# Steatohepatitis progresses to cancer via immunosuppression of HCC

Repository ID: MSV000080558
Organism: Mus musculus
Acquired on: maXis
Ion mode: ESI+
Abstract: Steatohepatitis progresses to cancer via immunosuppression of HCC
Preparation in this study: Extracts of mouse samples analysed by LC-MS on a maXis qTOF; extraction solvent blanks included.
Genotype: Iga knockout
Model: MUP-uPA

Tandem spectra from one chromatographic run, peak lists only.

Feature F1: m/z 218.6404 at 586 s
81.0667;9
83.0831;14
95.0837;18
98.9751;13
105.0721;11
112.9893;10
130.9802;8
130.9990;53
135.1121;40
149.0123;100
151.1462;12
163.1509;10
167.0199;21
176.1151;13
207.1363;67
209.1249;14
216.1398;22
217.1021;59

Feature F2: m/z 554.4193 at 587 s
112.0254;8
131.0006;6
223.0489;7
244.1516;19
321.2098;7
339.2202;14
357.2311;4
376.2738;100
376.7754;41
377.2774;14
554.4214;16

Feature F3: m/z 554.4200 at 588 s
112.0267;9
149.0130;4
223.0490;5
244.1512;22
321.2104;10
339.2227;17
376.2742;100
376.7749;42
377.2762;8
377.7766;4
554.4222;17

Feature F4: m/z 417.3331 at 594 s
81.0663;7
109.0991;12
135.1141;12
149.1343;11
163.1507;7
247.2424;25
248.2413;7
265.2516;93
266.2582;16
283.2640;15
287.2448;8
339.2479;7
339.2906;70
340.2931;16
357.2273;7
357.3025;100
358.3004;12
417.3330;9

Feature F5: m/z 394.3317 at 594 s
86.0939;48
109.0990;5
132.1002;100
147.1172;4
149.1288;5
339.2228;9
348.3245;6
357.2999;6
376.2802;7
376.7764;7
394.3322;59

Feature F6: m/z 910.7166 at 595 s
244.1524;7
321.2082;9
339.2210;18
376.2743;100
376.7774;49
377.2786;13
554.4212;63
554.9233;47
555.4243;15
555.9245;4

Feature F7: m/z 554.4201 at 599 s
223.0480;5
244.1506;18
321.2090;8
339.2203;18
339.2919;5
340.2229;5
376.2742;100
376.7766;42
377.2792;13
554.4229;23

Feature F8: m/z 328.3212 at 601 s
79.0483;3
85.0984;7
109.0972;4
111.1149;3
123.0351;4
123.1147;5
159.0815;4
186.2215;3
207.1177;3
227.0341;3
245.2311;3
263.2414;7
265.2283;4
299.2387;4
309.2809;11
310.2991;4
311.2908;6
328.3219;100

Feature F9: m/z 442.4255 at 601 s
109.0978;4
186.1839;6
198.2228;2
221.2199;2
264.2675;2
270.2812;4
282.2797;25
283.2717;3
300.2899;36
301.2845;7
302.2937;2
311.6807;2
321.2095;4
322.2132;2
339.2245;4
396.2552;3
425.4138;3
442.4264;100

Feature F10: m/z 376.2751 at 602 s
83.0822;10
112.0248;10
131.0025;7
149.0101;10
207.1355;5
223.0494;10
244.1577;6
247.2384;5
265.2498;30
273.1291;5
321.2087;9
339.2221;24
339.2891;25
340.2200;10
340.2921;7
357.2345;15
357.3018;21
376.2766;100

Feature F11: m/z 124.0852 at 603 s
84.9523;5
97.0729;6
107.0579;4
113.9618;4
115.9622;8
124.0846;100

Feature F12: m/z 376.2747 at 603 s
109.0983;10
163.9167;7
164.1482;9
179.0926;6
223.0506;14
244.1519;16
247.2380;8
265.2539;18
266.2568;10
277.0229;6
339.2236;12
339.2980;10
340.2285;15
340.2903;11
357.2288;20
357.3008;34
374.2922;10
376.2736;100

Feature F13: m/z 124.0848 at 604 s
83.0597;4
84.0401;3
115.9293;4
124.0839;100

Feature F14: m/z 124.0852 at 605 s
102.9521;3
115.9589;7
121.0837;3
124.0844;100

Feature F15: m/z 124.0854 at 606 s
105.0418;5
124.0857;100

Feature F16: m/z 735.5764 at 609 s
184.0726;100
379.2819;69
380.2843;19
733.5181;4
735.5720;13

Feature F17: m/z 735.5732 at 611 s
184.0727;100
185.0748;11
379.2823;75
380.2841;29
733.5232;5
735.5770;19

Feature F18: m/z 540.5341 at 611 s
220.1072;4
264.2678;6
265.2651;4
270.2754;5
282.2803;45
283.2832;5
284.2961;6
285.2955;4
300.2912;36
301.2936;7
318.2174;4
383.2744;4
395.7499;4
397.3678;4
477.3843;5
495.4040;4
538.3623;6
540.5360;100

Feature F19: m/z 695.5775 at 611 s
184.0745;4
339.2869;89
340.2935;17
379.2823;100
380.2865;20
692.4698;5
693.4724;4
693.5632;20

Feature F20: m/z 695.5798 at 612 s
184.0709;5
339.2885;91
340.2933;22
341.2946;4
367.2863;4
379.2823;100
380.2847;26
692.5095;4
693.4896;5
693.5665;18

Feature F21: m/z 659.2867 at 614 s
217.1173;4
339.2876;53
340.2922;27
341.2958;3
342.2776;2
345.2120;3
347.2561;11
348.2554;2
535.3691;2
583.2448;3
639.3168;3
639.4420;2
656.4551;9
656.5394;4
657.4692;12
657.5428;14
659.2872;100

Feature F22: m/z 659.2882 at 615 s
184.0699;2
218.1217;2
299.2564;3
321.2042;1
339.2868;26
340.2903;22
341.2888;2
345.2038;3
347.2557;7
363.2245;2
453.8114;2
639.3019;4
641.4906;3
656.4808;2
657.3746;2
657.4649;11
657.5460;7
659.2883;100

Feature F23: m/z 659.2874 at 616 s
137.1337;1
147.1186;1
205.1226;1
339.2854;18
340.2899;10
341.3038;1
347.2552;5
348.2569;3
583.2412;3
638.3038;2
639.3226;4
641.4680;2
656.4650;3
656.5118;1
656.5344;1
657.4691;13
657.5457;8
659.2873;100

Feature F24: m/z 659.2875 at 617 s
144.0810;1
301.2122;8
302.2153;1
311.2978;1
339.2845;5
340.2881;4
345.2037;1
347.2554;2
379.2826;2
401.2536;2
583.2510;2
639.3115;5
655.4541;2
656.4547;3
656.5353;1
657.4774;5
657.5475;6
659.2879;100

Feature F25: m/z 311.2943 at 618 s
81.0678;8
83.0835;8
95.0833;16
97.0617;8
97.0983;11
109.0987;8
111.1152;13
121.0988;9
125.1300;6
135.1152;23
151.1486;12
163.1453;12
191.1766;8
247.2422;52
265.2539;49
266.2534;10
309.2773;24
311.2959;100

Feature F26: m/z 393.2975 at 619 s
145.0963;1
177.0051;1
313.1635;1
331.1756;1
337.2112;1
344.0095;1
349.1857;1
351.2833;1
352.9803;1
353.2813;1
354.1843;1
367.2015;2
372.1998;1
374.8271;1
390.2182;1
391.2885;2
391.3230;1
393.2969;100

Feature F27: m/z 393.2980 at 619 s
132.1062;1
210.9310;1
263.1708;1
347.1844;1
349.1929;1
351.2847;2
372.2017;1
373.2081;1
384.3018;1
391.2768;1
393.2979;100

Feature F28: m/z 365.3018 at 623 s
121.0997;1
124.1140;2
147.0728;1
158.9632;1
163.1479;2
171.0887;1
211.9939;2
214.9993;1
305.2507;1
311.2893;1
336.0123;1
345.7338;2
348.2708;1
363.1495;3
363.2369;1
363.2885;12
363.3512;2
365.3037;100

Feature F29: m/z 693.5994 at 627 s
351.2867;100
352.2892;21
363.2868;7
365.3016;52
366.3050;11

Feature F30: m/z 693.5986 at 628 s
351.2868;100
352.2893;18
363.2856;16
364.2899;5
365.3027;48
366.3090;10

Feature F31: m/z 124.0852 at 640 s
96.0438;3
107.0584;3
115.9630;5
124.0849;100

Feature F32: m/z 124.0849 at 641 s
83.0534;3
84.9570;3
102.1045;6
116.9679;3
124.0857;100

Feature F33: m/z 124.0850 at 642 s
80.0468;3
83.0539;4
107.0524;2
112.9511;3
114.0097;3
115.9609;5
116.9665;3
124.0840;100

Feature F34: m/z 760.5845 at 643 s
184.0728;100
185.0757;5
757.5492;4
760.5865;53

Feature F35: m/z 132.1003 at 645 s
86.0944;90
132.1005;100

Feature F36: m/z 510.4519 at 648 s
85.0268;22
86.0286;3
138.0631;2
142.0251;7
179.1467;2
221.1399;3
223.1685;3
233.1186;3
237.1869;5
259.2456;3
291.1933;3
345.1478;3
361.3054;2
409.3289;3
473.3662;3
507.3677;3
508.3541;3
510.4529;100

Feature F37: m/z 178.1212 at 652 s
94.0624;5
119.0466;15
135.9245;6
161.0605;6
178.1220;100

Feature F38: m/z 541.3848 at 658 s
106.0666;5
137.1304;6
163.0725;5
180.1070;5
192.1126;6
219.1307;6
246.1614;7
247.1311;6
260.1365;6
282.2790;11
283.2830;7
289.1671;5
300.2911;23
318.2146;10
523.3705;18
539.3702;47
539.4166;5
541.3887;100

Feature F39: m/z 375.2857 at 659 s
99.1128;8
140.9751;5
141.1656;6
167.0041;6
175.1531;6
190.0031;9
271.1390;6
304.0335;4
332.1106;5
353.2383;5
372.6522;5
372.7064;3
373.2736;9
373.3202;4
375.2900;100

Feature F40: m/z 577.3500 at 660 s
121.0989;2
133.0991;2
184.0761;4
186.0762;3
279.2267;3
280.2291;2
391.3512;3
403.3687;2
437.3600;2
462.3656;2
557.4545;4
559.4758;2
574.3839;4
574.4072;4
574.4587;2
575.3886;7
575.4573;5
577.3500;100

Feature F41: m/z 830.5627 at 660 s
146.9779;31
184.0739;42
186.0818;6
480.6850;6
575.5118;8
625.5250;12
647.5021;24
648.3858;6
648.5141;16
649.5054;9
771.4921;45
772.4859;13
772.5204;12
773.5326;6
774.5129;6
827.5488;11
828.5471;8
830.5703;100

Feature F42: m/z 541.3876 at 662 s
156.0737;3
177.0889;4
189.1632;3
191.1010;7
247.1312;5
255.2181;5
258.1829;3
282.2845;3
300.2919;5
341.2352;3
383.7780;3
503.4098;3
504.4018;3
521.4225;4
538.3528;5
538.5301;3
539.3714;47
541.3853;100

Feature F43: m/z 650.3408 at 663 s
138.0501;15
144.0625;19
186.0758;29
204.0852;31
204.9731;12
236.9905;18
260.9999;12
264.2694;39
265.2742;18
279.0013;20
279.2321;13
366.1421;52
381.0341;11
629.5094;12
647.4332;38
647.4849;20
648.8276;23
650.3442;100

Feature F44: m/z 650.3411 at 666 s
138.0542;30
144.0681;39
176.9682;16
186.0761;67
204.0859;47
264.2686;67
279.0033;56
285.2432;14
366.1405;64
433.4114;14
523.4540;14
589.5333;17
647.4055;16
647.4409;27
647.5323;20
648.4966;21
648.5953;28
650.3429;100

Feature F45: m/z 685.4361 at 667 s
93.0670;5
119.0865;5
135.1135;5
166.0913;6
184.0730;5
217.1134;14
267.1778;7
313.2701;8
319.2500;5
522.2357;5
571.3906;5
681.5496;6
682.5084;8
682.5466;10
682.5924;6
683.4849;23
683.5563;10
685.4351;100

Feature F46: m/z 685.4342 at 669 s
184.0741;5
192.1625;4
211.1476;4
217.1200;15
247.1479;4
402.9485;6
438.7982;4
455.3435;4
587.4847;6
647.3266;5
666.4600;4
682.4422;8
682.5173;4
682.5566;5
682.6324;6
683.4603;10
683.5697;7
685.4354;100

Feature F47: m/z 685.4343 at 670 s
95.0841;5
159.1137;6
184.0735;9
198.1260;5
245.2015;5
247.1706;5
279.2339;4
313.2677;7
339.2607;5
527.4950;7
625.4606;7
666.5461;6
682.4523;9
682.4988;9
683.4738;11
683.5576;7
683.6405;5
685.4385;100

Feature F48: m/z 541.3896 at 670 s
158.1219;3
184.0698;3
191.1054;3
261.2308;3
264.2668;4
271.2752;3
282.2809;9
284.2890;5
300.2905;6
301.2945;3
318.2096;3
433.3506;3
504.4048;3
538.4375;3
538.5227;3
539.3663;11
539.4157;7
541.3896;100

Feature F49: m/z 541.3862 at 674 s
163.0720;3
177.0880;3
238.1095;1
262.1599;2
263.1530;2
282.2755;2
284.2926;3
290.1880;3
291.1770;1
300.2935;3
302.2184;2
497.2753;1
521.4233;1
523.3810;2
526.3959;2
538.3538;2
539.3790;4
541.3868;100

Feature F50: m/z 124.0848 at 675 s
79.0496;4
98.0590;4
115.9599;4
124.0858;100

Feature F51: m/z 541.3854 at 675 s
136.9258;1
161.1294;1
163.0717;4
219.0958;1
262.1637;2
263.1614;1
290.1900;2
300.2905;2
387.2422;1
415.3620;1
431.3235;1
523.3690;1
525.3945;1
527.4075;2
538.4404;2
539.3691;4
539.4216;2
541.3882;100

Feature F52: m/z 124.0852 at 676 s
80.0446;3
105.9992;4
107.0569;4
115.9647;4
124.0852;100

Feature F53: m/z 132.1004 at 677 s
86.0934;100
87.0974;19
111.0190;5
132.1004;73

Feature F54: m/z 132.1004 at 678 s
86.0940;87
132.0999;100

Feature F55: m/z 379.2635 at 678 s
122.1047;3
149.0222;4
163.0405;4
226.0506;5
275.1987;3
316.2285;4
328.1561;5
331.1142;3
337.2999;14
338.3176;6
338.3859;5
363.3105;4
363.3530;6
368.3012;5
377.1369;4
377.2634;14
377.3116;9
379.2649;100

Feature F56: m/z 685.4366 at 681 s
119.0860;2
184.0746;6
243.2132;3
244.2223;2
268.9141;3
275.1971;3
309.1613;4
400.3661;3
496.2756;3
665.4641;6
667.4885;3
680.4842;3
682.4901;5
682.5354;6
683.4779;9
683.5281;5
683.5664;4
685.4352;100

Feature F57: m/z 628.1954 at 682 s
223.0633;62
224.0636;10
225.0449;20
226.0439;8
281.0506;13
285.0099;16
297.0820;14
299.0601;29
355.0716;57
356.0696;16
357.0695;13
359.0271;11
360.0297;7
371.0997;100
372.1033;25
373.1013;19
445.1218;18
625.4143;8

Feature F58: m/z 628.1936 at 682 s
149.0419;12
223.0639;74
225.0412;31
267.0005;22
281.0526;16
285.0089;22
297.0806;23
299.0623;37
300.0631;14
301.0648;13
355.0699;65
356.0723;20
357.0670;14
359.0261;16
371.1011;100
372.1004;39
373.0964;18
445.1162;24

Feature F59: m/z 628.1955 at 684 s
207.0306;12
223.0646;42
224.0627;13
225.0425;40
226.0440;8
281.0512;22
285.0107;23
297.0881;17
299.0614;32
355.0694;57
356.0688;27
357.0675;19
359.0308;17
371.1010;100
372.1012;26
373.1035;18
374.1049;8
445.1231;17

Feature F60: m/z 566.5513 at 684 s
186.0734;5
252.2721;9
264.2676;73
265.2711;12
282.2808;40
283.2847;5
284.2860;5
300.2907;65
301.2924;10
310.3107;7
312.1095;4
346.2529;5
410.7715;5
453.3184;4
548.5365;38
549.5387;16
563.2668;6
566.5523;100

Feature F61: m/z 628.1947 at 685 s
207.0324;13
223.0634;64
225.0420;49
266.9989;12
281.0502;16
283.0362;23
285.0096;26
297.0831;17
299.0628;50
300.0602;14
355.0683;100
356.0714;42
359.0248;26
371.1042;93
372.1040;36
373.1001;25
374.0980;13
445.1248;32

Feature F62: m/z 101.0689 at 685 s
99.5221;4
101.0689;100

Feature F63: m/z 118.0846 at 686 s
76.9300;8
102.9411;10
118.0846;100

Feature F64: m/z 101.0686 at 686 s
88.9992;12
98.0049;11
101.0681;100

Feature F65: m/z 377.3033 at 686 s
207.0199;7
209.0813;7
224.1668;8
238.0582;4
239.2099;6
247.0734;4
256.9335;10
267.0544;6
275.7437;4
323.7118;13
343.2884;11
348.2535;5
375.2695;9
377.3068;100

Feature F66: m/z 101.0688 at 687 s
88.9868;11
101.0694;100

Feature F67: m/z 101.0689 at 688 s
89.0011;10
91.0101;9
101.0688;100

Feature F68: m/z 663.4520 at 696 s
123.1154;9
184.0693;13
251.0438;10
299.2604;14
327.0787;21
383.1397;33
439.2025;44
440.2071;19
495.2643;61
496.2656;17
497.2722;8
551.3270;45
607.3922;46
608.3873;24
660.5012;11
661.3970;10
661.5005;27
663.4555;100

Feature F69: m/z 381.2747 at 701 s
97.0976;4
152.9973;3
164.0327;4
173.0942;3
175.1456;5
187.1107;3
225.1610;4
284.1875;4
304.3126;3
335.3011;3
336.3379;3
338.2437;3
359.1947;3
362.3127;3
364.3145;3
372.2307;3
379.1794;3
381.2779;100

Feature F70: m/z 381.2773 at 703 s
95.0819;3
135.1119;3
146.0569;2
171.1142;4
173.0937;7
184.0700;3
224.0711;4
271.0217;5
316.1961;4
318.2061;4
330.1877;5
350.2186;6
379.1639;3
379.2959;11
379.3199;7
381.2784;100

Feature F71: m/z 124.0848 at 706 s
80.0463;2
83.0476;2
84.0401;1
96.0413;1
97.0714;2
115.9473;2
124.0850;100

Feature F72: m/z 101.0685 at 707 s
100.0749;13
101.0680;100

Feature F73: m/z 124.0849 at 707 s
84.0526;1
115.9613;1
116.9540;1
124.0849;100

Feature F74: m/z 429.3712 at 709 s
85.0256;3
123.1057;4
125.0958;3
161.1039;6
184.0742;5
187.1505;5
191.1830;5
193.1609;4
199.1288;4
211.0776;4
231.1757;3
247.1651;5
289.2210;5
315.1462;3
317.2840;4
353.0908;4
411.3557;10
429.3722;100
